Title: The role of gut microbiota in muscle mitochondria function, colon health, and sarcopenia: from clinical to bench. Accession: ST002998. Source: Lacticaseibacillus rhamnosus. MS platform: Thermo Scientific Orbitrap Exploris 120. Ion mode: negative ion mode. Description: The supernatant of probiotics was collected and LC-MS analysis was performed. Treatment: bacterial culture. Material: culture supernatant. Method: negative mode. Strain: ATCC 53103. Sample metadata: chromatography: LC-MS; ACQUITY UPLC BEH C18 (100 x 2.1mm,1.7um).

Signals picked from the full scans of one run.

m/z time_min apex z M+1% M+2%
433.1 4.74 6.2e4 - - -
92.0 4.74 5.9e4 - - -
284.3 4.74 5.4e4 - - -
531.1 4.74 4.0e4 - - -
103.0 4.75 7.0e4 - - -
771.5 4.75 4.5e4 - - -
405.1 4.76 9.7e5 1 18 -
744.7 4.76 1.2e5 - - -
744.2 4.76 8.2e4 - - -
736.4 4.76 8.2e4 - - -
427.1 4.76 7.8e4 - - -
110.0 4.76 7.6e4 - - -
723.6 4.76 6.5e4 - - -
852.4 4.76 6.5e4 - - -
952.5 4.76 4.5e4 - - -
503.2 4.76 4.5e4 - - -
233.1 4.77 5.3e4 - - -
976.5 4.77 5.0e4 - - -
90.0 4.78 7.8e5 - - -
870.8 4.78 2.5e5 1 39 -
871.3 4.78 1.6e5 - - -
812.9 4.78 1.3e5 - - -
894.4 4.78 1.2e5 - - -
377.2 4.78 1.1e5 - - -
663.2 4.78 5.9e4 - - -
227.1 4.78 4.7e4 - - -
669.3 4.78 3.8e4 - - -
239.1 4.79 4.6e4 - - -
763.3 4.79 3.9e4 - - -
161.1 4.80 8.9e5 - - -
317.1 4.80 8.9e5 1 14 -
156.1 4.80 8.9e5 1 8 -
271.1 4.80 5.6e5 - - -
217.1 4.80 5.3e5 1 13 -
75.0 4.80 3.8e5 - - -
655.4 4.80 1.2e5 - - -
829.5 4.80 1.2e5 - - -
581.3 4.80 9.7e4 - - -
102.0 4.80 7.5e4 - - -
481.3 4.80 6.0e4 - - -
470.2 4.80 5.0e4 - - -
207.0 4.80 4.7e4 - - -
695.4 4.82 9.6e5 1 28 -
347.2 4.82 9.3e5 1 16 -
620.3 4.82 4.8e5 - - -
255.2 4.82 4.6e5 - - -
114.1 4.82 4.3e5 - - -
967.5 4.82 3.6e5 1 33 -
793.4 4.82 1.6e5 - - -
902.4 4.82 1.1e5 1 55 -
530.3 4.82 9.7e4 - - -
869.6 4.82 9.7e4 1 61 -
554.3 4.82 8.6e4 - - -
1141.6 4.82 8.0e4 - - -
989.5 4.82 7.6e4 - - -
477.2 4.82 7.2e4 - - -
105.0 4.82 5.9e4 - - -
892.4 4.82 5.1e4 - - -
244.1 4.82 4.8e4 - - -
385.2 4.82 4.5e4 - - -
543.3 4.83 7.9e4 - - -
584.3 4.83 5.3e4 - - -
445.2 4.84 8.7e5 1 14 -
283.3 4.84 2.6e5 - - -
1065.5 4.84 1.1e5 1 55 -
739.2 4.84 8.6e4 - - -
929.5 4.84 6.1e4 - - -
369.2 4.85 4.3e5 1 17 -
717.3 4.85 2.6e5 - - -
891.4 4.85 1.5e5 - - -
621.3 4.85 1.3e5 - - -
125.0 4.85 6.8e4 - - -
557.3 4.85 5.8e4 - - -
213.1 4.85 3.6e4 - - -
271.1 4.86 5.5e5 - - -
280.1 4.86 2.9e5 - - -
128.0 4.86 2.4e5 - - -
469.2 4.86 2.3e5 - - -
167.0 4.86 1.9e5 - - -
641.3 4.86 1.8e5 - - -
121.0 4.86 1.5e5 - - -
115.0 4.86 1.4e5 - - -
316.1 4.86 1.4e5 - - -
159.0 4.86 1.3e5 - - -
815.3 4.86 1.3e5 - - -
327.2 4.86 1.3e5 - - -
326.1 4.86 1.3e5 - - -
220.1 4.86 1.2e5 - - -
815.4 4.86 1.1e5 - - -
913.4 4.86 1.0e5 - - -
669.8 4.86 9.0e4 - - -
185.1 4.86 8.4e4 - - -
415.1 4.86 7.8e4 - - -
211.1 4.86 6.9e4 - - -
140.0 4.86 5.1e4 - - -
197.0 4.86 5.1e4 - - -
989.4 4.86 5.0e4 - - -
186.1 4.86 4.9e4 - - -
96.0 4.86 4.6e4 - - -
420.2 4.86 4.0e4 - - -
543.2 4.87 6.9e5 1 15 -
292.1 4.87 3.3e5 - - -
165.0 4.87 3.0e5 - - -
195.1 4.87 2.9e5 - - -
548.3 4.87 1.5e5 - - -
118.1 4.87 1.4e5 - - -
313.1 4.87 1.4e5 - - -
160.1 4.87 1.3e5 - - -
278.1 4.87 1.2e5 - - -
188.1 4.87 1.2e5 - - -
250.1 4.87 9.5e4 - - -
135.0 4.87 7.4e4 - - -
489.2 4.87 6.4e4 - - -
203.1 4.87 6.0e4 - - -
182.0 4.87 5.4e4 - - -
127.0 4.87 3.9e4 - - -
232.1 4.87 2.6e4 - - -
133.0 4.88 1.3e6 - - -
179.1 4.88 7.4e5 - - -
176.1 4.88 5.3e5 - - -
319.1 4.88 4.3e5 - - -
154.1 4.88 4.1e5 - - -
325.2 4.88 2.5e5 - - -
266.1 4.88 2.3e5 - - -
565.2 4.88 2.3e5 1 23 -
641.1 4.88 1.7e5 1 22 -
524.2 4.88 1.7e5 - - -
467.2 4.88 1.6e5 - - -
104.0 4.88 1.4e5 - - -
246.0 4.88 1.4e5 - - -
212.1 4.88 6.6e4 - - -
123.1 4.88 6.5e4 - - -
187.1 4.88 6.0e4 - - -
206.1 4.88 5.3e4 - - -
667.4 4.88 4.8e4 - - -
183.1 4.88 4.7e4 - - -
225.1 4.88 4.4e4 - - -
293.1 4.89 3.4e5 - - -
227.1 4.89 2.0e5 - - -
281.2 4.89 1.4e5 - - -
224.2 4.89 8.0e4 - - -
837.2 4.89 6.6e4 - - -
284.3 4.89 6.4e4 - - -
126.0 4.89 5.0e4 - - -
226.1 4.89 3.9e4 - - -
391.0 4.90 2.4e5 - - -
369.1 4.90 1.4e5 - - -
323.1 4.90 6.9e4 - - -
406.1 4.90 6.2e4 - - -
100.0 4.90 6.0e4 - - -
233.1 4.90 5.6e4 - - -
589.2 4.90 3.9e4 - - -
238.1 4.90 3.7e4 - - -
159.0 4.92 8.9e4 - - -
685.1 4.92 7.0e4 - - -
413.0 4.92 6.9e4 - - -
461.2 4.92 4.5e4 - - -
210.1 4.92 3.6e4 - - -
255.2 4.93 4.4e5 - - -
467.0 4.93 1.8e5 - - -
265.1 4.93 1.7e5 - - -
663.1 4.93 1.1e5 - - -
587.1 4.93 5.6e4 - - -
194.9 4.94 3.9e5 - - -
283.3 4.94 2.7e5 - - -
85.0 4.95 3.1e5 - - -
293.1 4.95 2.9e5 - - -
489.0 4.95 1.4e5 - - -
412.9 4.95 6.9e4 - - -
86.0 4.95 5.6e4 - - -
96.0 4.95 5.4e4 - - -
157.0 4.95 5.2e4 - - -
335.2 4.96 1.9e5 - - -
511.0 4.96 9.0e4 - - -
587.0 4.96 6.8e4 - - -
761.1 4.96 6.1e4 - - -
609.0 4.96 5.4e4 - - -
386.3 4.98 6.5e4 - - -
194.0 4.99 1.1e5 - - -
233.1 4.99 6.3e4 - - -
375.1 4.99 4.8e4 - - -
467.2 4.99 3.7e4 - - -
424.1 5.01 4.4e4 - - -
163.1 5.01 3.5e4 - - -
509.2 5.02 5.5e4 - - -
222.1 5.02 3.3e4 - - -
169.1 5.03 4.9e4 - - -
166.1 5.03 4.4e4 - - -
356.9 5.03 3.7e4 - - -
269.2 5.04 9.6e4 - - -
413.0 5.04 7.4e4 - - -
297.2 5.04 7.2e4 - - -
280.9 5.04 3.3e4 - - -
124.0 5.06 3.9e5 - - -
376.1 5.06 5.9e4 - - -
162.0 5.07 5.8e4 - - -
435.2 5.08 2.3e5 1 23 -
250.1 5.08 4.8e4 - - -
533.1 5.08 4.7e4 - - -
153.1 5.08 4.2e4 - - -
